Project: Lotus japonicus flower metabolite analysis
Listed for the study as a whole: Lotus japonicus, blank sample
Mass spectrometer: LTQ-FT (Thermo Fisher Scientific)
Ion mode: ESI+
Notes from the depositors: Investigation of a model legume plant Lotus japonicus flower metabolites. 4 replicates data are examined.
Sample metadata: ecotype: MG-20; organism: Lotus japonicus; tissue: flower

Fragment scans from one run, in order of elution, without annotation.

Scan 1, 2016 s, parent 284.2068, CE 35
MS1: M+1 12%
++++ [50-100%]: m/z 239.0950
++ [4-15%]: m/z 240.1595

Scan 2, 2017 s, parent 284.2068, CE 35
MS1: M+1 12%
++++ [50-100%]: m/z 239.1610
++ [4-15%]: m/z 240.1526

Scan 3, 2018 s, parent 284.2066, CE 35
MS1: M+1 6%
++++ [50-100%]: m/z 239.1659
++ [4-15%]: m/z 240.2439

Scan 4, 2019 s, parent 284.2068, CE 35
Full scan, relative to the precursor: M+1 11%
++++ [50-100%]: m/z 239.0789
++ [4-15%]: m/z 240.1930

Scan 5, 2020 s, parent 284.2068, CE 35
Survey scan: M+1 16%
++++ [50-100%]: m/z 239.1575
++ [4-15%]: m/z 240.2088

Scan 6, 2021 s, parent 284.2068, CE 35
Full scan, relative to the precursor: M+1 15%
++++ [50-100%]: m/z 239.1312
++ [4-15%]: m/z 240.1901

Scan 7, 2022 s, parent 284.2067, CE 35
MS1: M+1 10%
++++ [50-100%]: m/z 239.1590
++ [4-15%]: m/z 240.2388

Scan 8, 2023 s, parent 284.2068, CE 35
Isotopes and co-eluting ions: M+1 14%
++++ [50-100%]: m/z 239.1548
++ [4-15%]: m/z 240.1292

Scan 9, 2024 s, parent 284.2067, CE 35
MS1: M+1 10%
++++ [50-100%]: m/z 239.0600
++ [4-15%]: m/z 240.0848

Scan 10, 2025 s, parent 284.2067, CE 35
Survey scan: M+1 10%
++++ [50-100%]: m/z 239.1013
++ [4-15%]: m/z 240.0793

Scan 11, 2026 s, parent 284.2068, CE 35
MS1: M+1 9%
++++ [50-100%]: m/z 239.1290
++ [4-15%]: m/z 240.2614

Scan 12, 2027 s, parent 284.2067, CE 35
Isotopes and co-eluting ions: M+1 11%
++++ [50-100%]: m/z 239.0988
++ [4-15%]: m/z 240.1843

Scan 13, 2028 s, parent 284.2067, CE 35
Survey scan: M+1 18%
++++ [50-100%]: m/z 239.1700
++ [4-15%]: m/z 240.1442

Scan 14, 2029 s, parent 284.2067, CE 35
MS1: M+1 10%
++++ [50-100%]: m/z 239.1478
++ [4-15%]: m/z 240.2190

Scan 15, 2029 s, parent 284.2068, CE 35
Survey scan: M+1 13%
++++ [50-100%]: m/z 239.0941
++ [4-15%]: m/z 240.1619

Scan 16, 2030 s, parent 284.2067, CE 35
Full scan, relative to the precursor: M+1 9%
++++ [50-100%]: m/z 239.0702
++ [4-15%]: m/z 240.1006

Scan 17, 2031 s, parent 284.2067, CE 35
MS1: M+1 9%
++++ [50-100%]: m/z 239.1035
++ [4-15%]: m/z 240.1559

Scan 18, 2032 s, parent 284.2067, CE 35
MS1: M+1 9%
++++ [50-100%]: m/z 239.1782
++ [4-15%]: m/z 240.2442

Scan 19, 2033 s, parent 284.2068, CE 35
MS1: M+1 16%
++++ [50-100%]: m/z 239.0931
++ [4-15%]: m/z 240.1174

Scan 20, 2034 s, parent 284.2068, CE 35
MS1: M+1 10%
++++ [50-100%]: m/z 239.1030
++ [4-15%]: m/z 240.2109

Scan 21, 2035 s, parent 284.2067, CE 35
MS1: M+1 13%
++++ [50-100%]: m/z 239.1378
++ [4-15%]: m/z 240.1131

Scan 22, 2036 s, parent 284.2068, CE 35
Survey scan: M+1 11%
++++ [50-100%]: m/z 239.1162
++ [4-15%]: m/z 240.1496

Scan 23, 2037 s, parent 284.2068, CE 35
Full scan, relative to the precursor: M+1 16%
++++ [50-100%]: m/z 239.1056
++ [4-15%]: m/z 240.1659

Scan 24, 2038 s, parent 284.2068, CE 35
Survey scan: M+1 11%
++++ [50-100%]: m/z 239.1134
++ [4-15%]: m/z 240.0565

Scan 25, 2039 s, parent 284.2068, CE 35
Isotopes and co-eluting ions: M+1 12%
++++ [50-100%]: m/z 239.1475
++ [4-15%]: m/z 240.1750

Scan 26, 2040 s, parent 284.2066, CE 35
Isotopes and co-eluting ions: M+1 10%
++++ [50-100%]: m/z 239.1693
++ [4-15%]: m/z 240.2393

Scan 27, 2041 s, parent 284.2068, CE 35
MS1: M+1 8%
++++ [50-100%]: m/z 239.1897
++ [4-15%]: m/z 240.1460

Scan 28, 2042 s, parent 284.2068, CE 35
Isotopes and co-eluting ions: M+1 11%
++++ [50-100%]: m/z 239.1613
++ [4-15%]: m/z 240.1299

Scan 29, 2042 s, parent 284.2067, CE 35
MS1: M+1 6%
++++ [50-100%]: m/z 239.0889
++ [4-15%]: m/z 240.1781

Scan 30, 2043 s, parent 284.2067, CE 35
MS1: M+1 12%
++++ [50-100%]: m/z 239.0986
++ [4-15%]: m/z 240.0690

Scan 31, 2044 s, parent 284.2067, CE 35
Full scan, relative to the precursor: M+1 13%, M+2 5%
++++ [50-100%]: m/z 239.1492
++ [4-15%]: m/z 240.1169

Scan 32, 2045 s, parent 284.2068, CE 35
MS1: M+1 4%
++++ [50-100%]: m/z 239.0983
++ [4-15%]: m/z 240.1796

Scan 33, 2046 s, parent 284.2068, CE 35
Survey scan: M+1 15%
++++ [50-100%]: m/z 239.1590
++ [4-15%]: m/z 240.1398

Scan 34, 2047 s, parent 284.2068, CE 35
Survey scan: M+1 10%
++++ [50-100%]: m/z 239.1426
++ [4-15%]: m/z 240.1677

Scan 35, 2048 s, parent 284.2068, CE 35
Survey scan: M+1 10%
++++ [50-100%]: m/z 239.0942
++ [4-15%]: m/z 240.0837

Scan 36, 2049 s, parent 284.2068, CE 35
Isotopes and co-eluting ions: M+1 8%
++++ [50-100%]: m/z 239.1180
++ [4-15%]: m/z 240.1216

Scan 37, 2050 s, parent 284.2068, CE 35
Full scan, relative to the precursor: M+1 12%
++++ [50-100%]: m/z 239.1461
++ [4-15%]: m/z 240.1576

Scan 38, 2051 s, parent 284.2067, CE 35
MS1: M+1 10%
++++ [50-100%]: m/z 239.0709
++ [4-15%]: m/z 240.0808

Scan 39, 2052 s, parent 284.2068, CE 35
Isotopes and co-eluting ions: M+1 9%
++++ [50-100%]: m/z 239.1393
++ [4-15%]: m/z 240.0722

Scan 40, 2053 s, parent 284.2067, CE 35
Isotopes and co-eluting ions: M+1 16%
++++ [50-100%]: m/z 239.1049
++ [4-15%]: m/z 240.2155

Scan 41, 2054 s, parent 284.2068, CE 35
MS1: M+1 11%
++++ [50-100%]: m/z 239.1196
++ [4-15%]: m/z 240.1024

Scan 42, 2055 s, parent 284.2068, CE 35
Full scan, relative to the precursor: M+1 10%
++++ [50-100%]: m/z 239.1035
++ [4-15%]: m/z 240.2053

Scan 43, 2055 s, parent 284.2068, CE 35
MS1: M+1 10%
++++ [50-100%]: m/z 239.1604
++ [4-15%]: m/z 240.2475

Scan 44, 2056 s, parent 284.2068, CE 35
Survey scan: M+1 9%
++++ [50-100%]: m/z 239.1440
++ [4-15%]: m/z 240.1034

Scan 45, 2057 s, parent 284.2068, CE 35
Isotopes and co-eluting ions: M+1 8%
++++ [50-100%]: m/z 239.1095
++ [4-15%]: m/z 240.2082

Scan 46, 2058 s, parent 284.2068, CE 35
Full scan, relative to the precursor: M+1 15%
++++ [50-100%]: m/z 239.1772
++ [4-15%]: m/z 240.1521

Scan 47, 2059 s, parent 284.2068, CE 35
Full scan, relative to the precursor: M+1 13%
++++ [50-100%]: m/z 239.1566
++ [4-15%]: m/z 240.2417

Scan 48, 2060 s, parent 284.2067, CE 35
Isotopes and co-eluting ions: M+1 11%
++++ [50-100%]: m/z 239.1241
++ [4-15%]: m/z 240.2014

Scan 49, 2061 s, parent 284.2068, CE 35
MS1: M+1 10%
++++ [50-100%]: m/z 239.1725
++ [4-15%]: m/z 240.2271

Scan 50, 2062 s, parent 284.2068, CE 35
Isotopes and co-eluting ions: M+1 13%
++++ [50-100%]: m/z 239.1322
++ [4-15%]: m/z 240.1774

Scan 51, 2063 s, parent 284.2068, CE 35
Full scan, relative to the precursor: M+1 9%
++++ [50-100%]: m/z 239.0816
++ [4-15%]: m/z 240.0737

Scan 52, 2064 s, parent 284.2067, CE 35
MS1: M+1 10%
++++ [50-100%]: m/z 239.1682
++ [4-15%]: m/z 240.1743

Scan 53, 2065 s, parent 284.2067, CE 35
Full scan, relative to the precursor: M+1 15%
++++ [50-100%]: m/z 239.1760
++ [4-15%]: m/z 240.2510

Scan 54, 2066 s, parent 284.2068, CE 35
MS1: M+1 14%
++++ [50-100%]: m/z 239.1739
++ [4-15%]: m/z 240.1340

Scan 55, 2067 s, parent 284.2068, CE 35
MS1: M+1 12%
++++ [50-100%]: m/z 239.0780
++ [4-15%]: m/z 240.0746

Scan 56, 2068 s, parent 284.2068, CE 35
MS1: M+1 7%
++++ [50-100%]: m/z 239.1304
++ [4-15%]: m/z 240.0744

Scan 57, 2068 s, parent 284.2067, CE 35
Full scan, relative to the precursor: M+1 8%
++++ [50-100%]: m/z 239.1149
++ [4-15%]: m/z 240.0440

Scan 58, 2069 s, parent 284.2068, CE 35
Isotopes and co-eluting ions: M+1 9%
++++ [50-100%]: m/z 239.0594
++ [4-15%]: m/z 240.1848

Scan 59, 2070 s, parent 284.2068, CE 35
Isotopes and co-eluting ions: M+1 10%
++++ [50-100%]: m/z 239.1570
++ [4-15%]: m/z 240.1393

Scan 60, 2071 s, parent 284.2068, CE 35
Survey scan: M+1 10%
++++ [50-100%]: m/z 239.1266
++ [4-15%]: m/z 240.1256

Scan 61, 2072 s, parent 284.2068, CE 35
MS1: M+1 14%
++++ [50-100%]: m/z 239.1301
++ [4-15%]: m/z 240.0929

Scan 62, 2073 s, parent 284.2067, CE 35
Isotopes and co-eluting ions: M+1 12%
++++ [50-100%]: m/z 239.1183
++ [4-15%]: m/z 240.1998

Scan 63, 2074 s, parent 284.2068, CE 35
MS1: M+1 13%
++++ [50-100%]: m/z 239.1393
++ [4-15%]: m/z 240.1334

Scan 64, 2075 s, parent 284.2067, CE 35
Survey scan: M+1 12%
++++ [50-100%]: m/z 239.1691
++ [4-15%]: m/z 240.1412

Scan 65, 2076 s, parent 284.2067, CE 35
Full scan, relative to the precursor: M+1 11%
++++ [50-100%]: m/z 239.1211
++ [4-15%]: m/z 240.2143

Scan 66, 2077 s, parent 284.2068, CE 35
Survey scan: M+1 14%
++++ [50-100%]: m/z 239.1096
++ [4-15%]: m/z 240.1770

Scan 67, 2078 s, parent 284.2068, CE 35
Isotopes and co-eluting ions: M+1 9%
++++ [50-100%]: m/z 239.1474
++ [4-15%]: m/z 240.1493

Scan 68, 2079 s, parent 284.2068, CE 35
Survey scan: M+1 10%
++++ [50-100%]: m/z 239.1122
++ [4-15%]: m/z 240.1223

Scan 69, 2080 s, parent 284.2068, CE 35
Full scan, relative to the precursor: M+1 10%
++++ [50-100%]: m/z 239.1759
++ [4-15%]: m/z 240.2652

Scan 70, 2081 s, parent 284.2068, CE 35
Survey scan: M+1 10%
++++ [50-100%]: m/z 239.1591
++ [4-15%]: m/z 240.2287

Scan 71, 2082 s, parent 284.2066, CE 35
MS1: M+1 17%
++++ [50-100%]: m/z 239.1024
++ [4-15%]: m/z 240.1904

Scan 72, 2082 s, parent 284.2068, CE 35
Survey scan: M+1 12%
++++ [50-100%]: m/z 239.0944
++ [4-15%]: m/z 240.2024

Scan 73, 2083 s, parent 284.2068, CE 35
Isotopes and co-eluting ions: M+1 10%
++++ [50-100%]: m/z 239.0991
++ [4-15%]: m/z 240.0470

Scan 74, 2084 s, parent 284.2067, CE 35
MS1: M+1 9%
++++ [50-100%]: m/z 239.1741
++ [4-15%]: m/z 240.2363

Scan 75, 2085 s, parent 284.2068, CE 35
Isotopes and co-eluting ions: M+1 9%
++++ [50-100%]: m/z 239.1354
++ [4-15%]: m/z 240.1604

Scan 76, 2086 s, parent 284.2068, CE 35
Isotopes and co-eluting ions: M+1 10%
++++ [50-100%]: m/z 239.0996
++ [4-15%]: m/z 240.1561

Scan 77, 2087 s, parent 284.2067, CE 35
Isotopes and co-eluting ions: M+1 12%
++++ [50-100%]: m/z 239.0867
++ [4-15%]: m/z 240.1922

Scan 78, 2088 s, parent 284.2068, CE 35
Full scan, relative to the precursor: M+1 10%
++++ [50-100%]: m/z 239.1883
++ [4-15%]: m/z 240.1730

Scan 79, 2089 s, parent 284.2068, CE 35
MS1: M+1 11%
++++ [50-100%]: m/z 239.1254
++ [4-15%]: m/z 240.0921

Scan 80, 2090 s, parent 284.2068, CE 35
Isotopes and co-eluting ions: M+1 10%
++++ [50-100%]: m/z 239.1270
++ [4-15%]: m/z 240.1497

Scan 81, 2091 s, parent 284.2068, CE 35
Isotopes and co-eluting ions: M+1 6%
++++ [50-100%]: m/z 239.1175
++ [4-15%]: m/z 240.1949

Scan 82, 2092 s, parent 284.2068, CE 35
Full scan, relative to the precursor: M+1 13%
++++ [50-100%]: m/z 239.1042
++ [4-15%]: m/z 240.1882

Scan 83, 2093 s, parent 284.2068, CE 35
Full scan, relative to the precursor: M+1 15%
++++ [50-100%]: m/z 239.1168
++ [4-15%]: m/z 240.0969

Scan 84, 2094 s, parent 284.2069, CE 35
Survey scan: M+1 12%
++++ [50-100%]: m/z 239.1073
++ [4-15%]: m/z 240.1848

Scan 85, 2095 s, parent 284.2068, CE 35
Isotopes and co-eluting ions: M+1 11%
++++ [50-100%]: m/z 239.1236
++ [4-15%]: m/z 240.1486

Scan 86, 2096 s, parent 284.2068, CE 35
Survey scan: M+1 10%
++++ [50-100%]: m/z 239.1776
++ [4-15%]: m/z 240.1710

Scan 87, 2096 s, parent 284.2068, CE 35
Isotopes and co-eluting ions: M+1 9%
++++ [50-100%]: m/z 239.1317
++ [4-15%]: m/z 240.0794

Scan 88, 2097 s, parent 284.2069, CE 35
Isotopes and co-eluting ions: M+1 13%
++++ [50-100%]: m/z 239.1231
++ [4-15%]: m/z 240.1530

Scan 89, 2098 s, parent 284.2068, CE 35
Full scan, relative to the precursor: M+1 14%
++++ [50-100%]: m/z 239.0952
++ [4-15%]: m/z 240.1211

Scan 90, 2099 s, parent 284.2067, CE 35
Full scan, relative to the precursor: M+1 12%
++++ [50-100%]: m/z 239.1629
++ [4-15%]: m/z 240.1626

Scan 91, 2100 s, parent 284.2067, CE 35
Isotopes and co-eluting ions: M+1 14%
++++ [50-100%]: m/z 239.1053
++ [4-15%]: m/z 240.1516

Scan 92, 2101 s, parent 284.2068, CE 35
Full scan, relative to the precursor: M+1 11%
++++ [50-100%]: m/z 239.1626
++ [4-15%]: m/z 240.2052

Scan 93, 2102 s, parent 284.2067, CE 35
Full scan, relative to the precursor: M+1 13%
++++ [50-100%]: m/z 239.1480
++ [4-15%]: m/z 240.1138

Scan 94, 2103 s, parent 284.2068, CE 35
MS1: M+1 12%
++++ [50-100%]: m/z 239.0833
++ [4-15%]: m/z 240.2239

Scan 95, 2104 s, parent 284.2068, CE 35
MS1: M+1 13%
++++ [50-100%]: m/z 239.0894
++ [4-15%]: m/z 240.1952

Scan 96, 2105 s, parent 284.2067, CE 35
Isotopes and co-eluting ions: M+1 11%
++++ [50-100%]: m/z 239.1517
++ [4-15%]: m/z 240.2331

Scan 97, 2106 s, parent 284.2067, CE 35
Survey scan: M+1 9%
++++ [50-100%]: m/z 239.1446
++ [4-15%]: m/z 240.2650

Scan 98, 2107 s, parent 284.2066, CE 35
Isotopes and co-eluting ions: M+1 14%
++++ [50-100%]: m/z 239.1642
++ [4-15%]: m/z 240.2288

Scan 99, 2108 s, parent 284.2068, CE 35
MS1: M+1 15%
++++ [50-100%]: m/z 239.1587
++ [4-15%]: m/z 240.1249

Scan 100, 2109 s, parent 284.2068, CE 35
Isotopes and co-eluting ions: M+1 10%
++++ [50-100%]: m/z 239.1004
++ [4-15%]: m/z 240.1059

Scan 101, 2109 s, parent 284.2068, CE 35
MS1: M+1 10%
++++ [50-100%]: m/z 239.0997
++ [4-15%]: m/z 240.1027

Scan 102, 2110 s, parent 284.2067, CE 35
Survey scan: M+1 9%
++++ [50-100%]: m/z 239.1362
++ [4-15%]: m/z 240.1070

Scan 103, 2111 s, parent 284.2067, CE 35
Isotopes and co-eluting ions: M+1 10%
++++ [50-100%]: m/z 239.1145
++ [4-15%]: m/z 240.1635

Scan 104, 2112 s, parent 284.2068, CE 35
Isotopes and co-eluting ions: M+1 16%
++++ [50-100%]: m/z 239.1345
++ [4-15%]: m/z 240.1297

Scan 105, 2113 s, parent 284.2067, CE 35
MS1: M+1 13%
++++ [50-100%]: m/z 239.0848
++ [4-15%]: m/z 240.0968

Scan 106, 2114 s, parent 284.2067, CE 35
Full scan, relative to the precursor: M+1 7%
++++ [50-100%]: m/z 239.1045
++ [4-15%]: m/z 240.2102

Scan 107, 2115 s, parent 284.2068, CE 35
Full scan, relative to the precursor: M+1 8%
++++ [50-100%]: m/z 239.0983
++ [4-15%]: m/z 240.1242

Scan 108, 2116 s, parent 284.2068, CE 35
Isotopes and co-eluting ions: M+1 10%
++++ [50-100%]: m/z 239.1061
++ [4-15%]: m/z 240.2148

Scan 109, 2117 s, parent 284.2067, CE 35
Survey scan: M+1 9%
++++ [50-100%]: m/z 239.1537
++ [4-15%]: m/z 240.1690

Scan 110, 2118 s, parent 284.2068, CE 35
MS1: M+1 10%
++++ [50-100%]: m/z 239.1041
++ [4-15%]: m/z 240.1020

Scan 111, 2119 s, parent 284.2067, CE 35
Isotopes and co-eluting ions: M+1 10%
++++ [50-100%]: m/z 239.1452
++ [4-15%]: m/z 240.2389

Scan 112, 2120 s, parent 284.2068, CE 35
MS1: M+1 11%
++++ [50-100%]: m/z 239.1109
++ [4-15%]: m/z 240.1924

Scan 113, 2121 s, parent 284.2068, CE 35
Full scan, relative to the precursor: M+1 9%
++++ [50-100%]: m/z 239.0708
++ [4-15%]: m/z 240.1915

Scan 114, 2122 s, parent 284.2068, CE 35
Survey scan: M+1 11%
++++ [50-100%]: m/z 239.1449
++ [4-15%]: m/z 240.1892

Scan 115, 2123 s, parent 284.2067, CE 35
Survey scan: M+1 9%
++++ [50-100%]: m/z 239.0902
++ [4-15%]: m/z 240.2035

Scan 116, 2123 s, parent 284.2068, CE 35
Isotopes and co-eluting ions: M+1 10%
++++ [50-100%]: m/z 239.1303
++ [4-15%]: m/z 240.2558

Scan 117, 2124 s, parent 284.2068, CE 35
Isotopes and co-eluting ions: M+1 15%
++++ [50-100%]: m/z 239.0722
++ [4-15%]: m/z 240.0893

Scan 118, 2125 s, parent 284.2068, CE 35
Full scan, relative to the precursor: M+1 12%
++++ [50-100%]: m/z 239.1397
++ [4-15%]: m/z 240.1792
